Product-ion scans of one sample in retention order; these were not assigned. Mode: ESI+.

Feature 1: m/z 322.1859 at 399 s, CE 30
60.543 (83), 63.809 (99), 65.744 (91), 179.086 (90), 300.118 (87), 320.313 (100)

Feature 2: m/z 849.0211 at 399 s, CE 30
146.982 (61), 184.073 (6), 487.222 (5), 643.471 (6), 665.454 (100), 666.457 (49), 789.447 (16), 790.450 (8)

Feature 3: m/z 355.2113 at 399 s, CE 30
105.859 (83), 213.876 (100), 304.930 (89), 347.012 (85)

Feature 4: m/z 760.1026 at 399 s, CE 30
79.910 (42), 184.074 (100), 232.734 (38), 333.272 (41), 397.020 (43)

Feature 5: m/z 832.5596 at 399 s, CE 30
116.887 (9), 184.073 (100), 184.157 (9), 185.077 (22), 186.077 (22), 408.817 (13), 522.080 (11)

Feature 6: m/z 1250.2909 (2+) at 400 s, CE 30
184.073 (100), 524.315 (22), 525.318 (6), 665.455 (34), 666.455 (13), 789.444 (13), 790.449 (4), 826.537 (10), 827.546 (5), 848.522 (15), 849.525 (7)

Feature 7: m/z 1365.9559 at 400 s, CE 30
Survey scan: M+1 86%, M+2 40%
184.073 (100), 185.077 (12)

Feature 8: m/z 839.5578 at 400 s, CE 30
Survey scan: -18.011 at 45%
184.073 (100), 185.077 (12)

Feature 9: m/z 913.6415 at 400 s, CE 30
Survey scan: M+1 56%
143.835 (31), 184.073 (100), 185.064 (33), 316.016 (32), 457.395 (32), 534.704 (35), 652.510 (30), 887.227 (33)

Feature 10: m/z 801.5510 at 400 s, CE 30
184.073 (100), 219.174 (15)

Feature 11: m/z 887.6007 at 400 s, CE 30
127.495 (12), 140.322 (9), 155.651 (9), 184.073 (100), 185.076 (20), 251.833 (10), 263.420 (10), 265.542 (10)

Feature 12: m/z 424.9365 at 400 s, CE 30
51.236 (83), 74.675 (91), 192.560 (81), 197.944 (82), 204.405 (100), 405.659 (89)

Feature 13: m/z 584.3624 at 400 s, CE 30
84.081 (51), 89.059 (33), 106.952 (32), 120.058 (100), 123.116 (56), 133.086 (48), 166.158 (41), 202.107 (32), 216.124 (55)

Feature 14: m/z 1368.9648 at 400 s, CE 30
184.073 (100), 185.076 (21), 186.077 (7), 206.942 (4), 540.148 (5), 557.964 (4)

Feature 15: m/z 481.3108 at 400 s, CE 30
154.797 (87), 309.914 (96), 391.305 (100)

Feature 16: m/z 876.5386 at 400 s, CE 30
120.057 (23), 123.117 (82), 166.159 (100), 184.073 (42), 202.106 (22), 211.880 (27), 216.124 (77), 236.239 (23), 264.241 (22), 284.186 (31), 285.182 (47), 298.199 (45), 367.261 (41), 574.365 (25), 768.462 (24), 858.062 (87), 858.549 (73), 859.061 (30)

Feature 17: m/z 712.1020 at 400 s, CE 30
75.088 (92), 81.107 (85), 184.076 (100), 196.889 (93), 319.136 (97), 375.812 (98), 626.955 (92)

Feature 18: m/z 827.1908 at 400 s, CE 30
184.073 (100), 185.077 (4)

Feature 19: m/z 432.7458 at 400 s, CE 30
50.550 (32), 57.811 (33), 88.112 (45), 260.573 (31), 341.178 (100), 374.805 (31)

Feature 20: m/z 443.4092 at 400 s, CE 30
57.411 (100), 74.138 (76), 138.580 (80), 278.739 (83)

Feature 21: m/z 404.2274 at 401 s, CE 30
60.113 (100), 88.812 (96), 95.674 (94), 146.034 (85), 165.356 (93), 245.966 (90), 338.619 (89)

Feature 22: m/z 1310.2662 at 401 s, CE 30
184.072 (87), 202.076 (56), 453.278 (59), 665.454 (100), 1245.657 (81)

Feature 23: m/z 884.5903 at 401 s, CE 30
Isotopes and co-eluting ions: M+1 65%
184.073 (100)

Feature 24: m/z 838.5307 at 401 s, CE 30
184.073 (100)

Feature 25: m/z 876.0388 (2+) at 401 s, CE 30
166.159 (32), 168.286 (8), 184.074 (20), 202.108 (9), 216.123 (33), 265.978 (8), 267.643 (8), 285.181 (18), 298.201 (17), 574.372 (8), 608.899 (9), 649.938 (12), 650.452 (10), 750.492 (13), 857.551 (91), 858.053 (100), 858.554 (54), 992.730 (8), 1386.529 (9), 1417.941 (13), 1548.932 (21), 1608.037 (10)

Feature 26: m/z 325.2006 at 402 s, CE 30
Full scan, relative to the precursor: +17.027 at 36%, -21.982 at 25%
67.040 (85), 105.690 (80), 113.421 (100), 128.630 (91), 159.882 (78), 299.601 (80)

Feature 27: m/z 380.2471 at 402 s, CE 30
59.587 (90), 62.701 (81), 76.544 (100), 77.556 (79), 113.135 (96), 119.437 (87)

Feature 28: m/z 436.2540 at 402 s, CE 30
78.009 (26), 149.024 (100), 167.032 (32), 181.102 (29), 187.172 (29), 248.103 (28)

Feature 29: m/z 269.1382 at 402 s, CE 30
61.004 (94), 62.933 (84), 68.048 (85), 74.021 (80), 77.917 (87), 88.897 (95), 103.085 (86), 109.129 (79), 110.080 (85), 117.984 (85), 123.080 (85), 129.865 (86), 169.030 (100), 185.198 (92), 194.229 (80), 196.030 (81), 196.907 (87), 217.097 (100), 223.168 (87), 230.266 (87), 247.125 (85), 264.897 (78)

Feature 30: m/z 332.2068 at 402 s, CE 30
53.254 (82), 57.335 (83), 90.442 (97), 121.869 (87), 236.196 (100)

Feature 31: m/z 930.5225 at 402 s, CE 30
146.982 (29), 184.074 (34), 665.452 (100), 729.221 (13), 776.582 (16), 789.450 (32), 848.519 (29)

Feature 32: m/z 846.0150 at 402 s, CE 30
184.073 (100), 524.314 (9), 525.319 (5), 662.484 (4), 663.499 (5)

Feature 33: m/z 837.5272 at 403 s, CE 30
146.982 (7), 184.073 (100), 185.077 (6), 665.457 (10), 666.457 (6)

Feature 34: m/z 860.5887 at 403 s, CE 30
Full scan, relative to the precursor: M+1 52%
184.073 (100)

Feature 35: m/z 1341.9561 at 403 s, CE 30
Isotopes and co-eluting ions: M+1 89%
154.762 (4), 184.073 (100), 392.006 (4), 802.544 (7)

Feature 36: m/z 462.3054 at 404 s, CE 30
54.061 (81), 59.090 (100), 76.972 (97), 81.923 (82), 82.905 (91), 139.879 (83), 155.817 (82), 157.105 (88), 174.936 (88), 175.143 (87), 177.963 (83), 200.960 (81), 206.808 (89), 218.056 (93), 256.038 (90), 279.932 (96), 283.323 (93), 291.048 (87), 315.779 (84), 325.661 (97), 350.273 (82), 422.125 (92)

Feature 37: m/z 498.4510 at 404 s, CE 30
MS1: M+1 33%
85.028 (100), 96.695 (38), 124.106 (30), 253.675 (30), 335.480 (35), 498.452 (93)

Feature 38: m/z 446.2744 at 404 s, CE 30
58.996 (52), 62.931 (46), 88.112 (100), 102.128 (46), 436.389 (45)

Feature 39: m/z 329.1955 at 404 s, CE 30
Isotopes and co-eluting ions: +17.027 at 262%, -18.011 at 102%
52.516 (82), 90.570 (100), 133.897 (86), 192.823 (98)

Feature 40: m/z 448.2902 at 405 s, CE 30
59.016 (40), 68.887 (43), 88.112 (100), 296.708 (45)

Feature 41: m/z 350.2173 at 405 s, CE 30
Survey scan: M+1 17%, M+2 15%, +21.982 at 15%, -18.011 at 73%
73.114 (77), 106.734 (100), 141.301 (84), 250.778 (85)

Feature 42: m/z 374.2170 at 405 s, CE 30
71.678 (96), 182.960 (100)

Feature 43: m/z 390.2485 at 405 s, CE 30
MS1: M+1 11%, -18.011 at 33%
52.943 (12), 71.085 (15), 143.117 (11), 149.023 (100), 167.035 (20), 348.255 (13)

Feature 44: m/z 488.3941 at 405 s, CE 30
74.096 (63), 88.112 (100)

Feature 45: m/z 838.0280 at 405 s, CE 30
184.073 (100), 185.078 (5)

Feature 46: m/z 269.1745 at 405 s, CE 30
87.925 (93), 103.177 (97), 123.034 (100), 164.425 (99), 193.456 (99)

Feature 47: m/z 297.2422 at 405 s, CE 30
77.287 (100), 168.961 (84), 215.018 (77)

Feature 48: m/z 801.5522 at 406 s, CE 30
184.073 (100), 219.174 (21)

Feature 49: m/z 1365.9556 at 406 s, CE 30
160.867 (14), 184.073 (100), 900.467 (16), 906.276 (15), 1085.111 (16), 1170.056 (15), 1204.317 (17), 1264.243 (17)

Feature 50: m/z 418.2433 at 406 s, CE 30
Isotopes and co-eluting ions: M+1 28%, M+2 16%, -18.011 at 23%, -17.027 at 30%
88.112 (100), 90.861 (56), 151.198 (63), 369.071 (65)

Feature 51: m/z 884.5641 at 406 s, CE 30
184.073 (100)

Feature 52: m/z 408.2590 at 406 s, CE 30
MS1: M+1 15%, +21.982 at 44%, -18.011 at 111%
52.435 (73), 54.722 (68), 149.592 (100)

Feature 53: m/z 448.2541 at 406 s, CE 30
57.773 (56), 58.054 (52), 88.112 (100), 99.214 (53), 100.796 (74), 102.448 (55), 172.488 (62), 314.020 (61)

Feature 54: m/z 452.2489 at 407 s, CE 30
84.167 (77), 89.059 (96), 133.087 (100)

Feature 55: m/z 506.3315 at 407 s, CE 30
57.976 (83), 66.934 (70), 85.064 (68), 88.112 (89), 394.163 (100), 433.361 (72)

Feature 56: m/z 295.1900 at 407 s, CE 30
75.993 (73), 77.893 (85), 111.871 (87), 135.620 (100)

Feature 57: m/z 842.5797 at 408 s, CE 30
184.073 (100), 185.076 (6), 659.465 (21), 783.455 (7)

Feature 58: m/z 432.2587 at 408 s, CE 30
84.973 (51), 88.112 (100), 355.284 (58), 403.510 (58)

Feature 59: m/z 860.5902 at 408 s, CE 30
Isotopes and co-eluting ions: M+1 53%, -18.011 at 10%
184.073 (100), 185.077 (21), 186.078 (6), 564.873 (5)

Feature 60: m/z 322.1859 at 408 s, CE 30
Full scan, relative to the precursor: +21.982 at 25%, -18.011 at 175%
60.668 (87), 65.377 (100), 99.663 (84), 111.154 (91), 158.589 (99), 171.702 (82)

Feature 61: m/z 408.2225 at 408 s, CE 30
51.993 (88), 136.931 (100), 198.235 (98), 267.921 (98)

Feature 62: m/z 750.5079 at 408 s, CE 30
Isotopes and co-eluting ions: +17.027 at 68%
79.907 (6), 84.081 (7), 100.971 (7), 184.073 (100), 213.864 (6)

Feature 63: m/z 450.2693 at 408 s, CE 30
54.900 (41), 88.112 (100), 108.970 (42), 120.876 (43), 398.059 (47)

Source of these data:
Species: Caenorhabditis elegans
Acquired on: Thermo Orbitrap ID-X Tribrid
Study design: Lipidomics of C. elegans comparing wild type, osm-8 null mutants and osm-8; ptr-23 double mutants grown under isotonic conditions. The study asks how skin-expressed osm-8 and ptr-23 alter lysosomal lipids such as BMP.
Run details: method: positive mode lipidomics, C18; time: day 1 adult; medium: NGM plates with OP50, 51 mM NaCl; genotype: wild type; material: whole worms (day 1 adults)
Project: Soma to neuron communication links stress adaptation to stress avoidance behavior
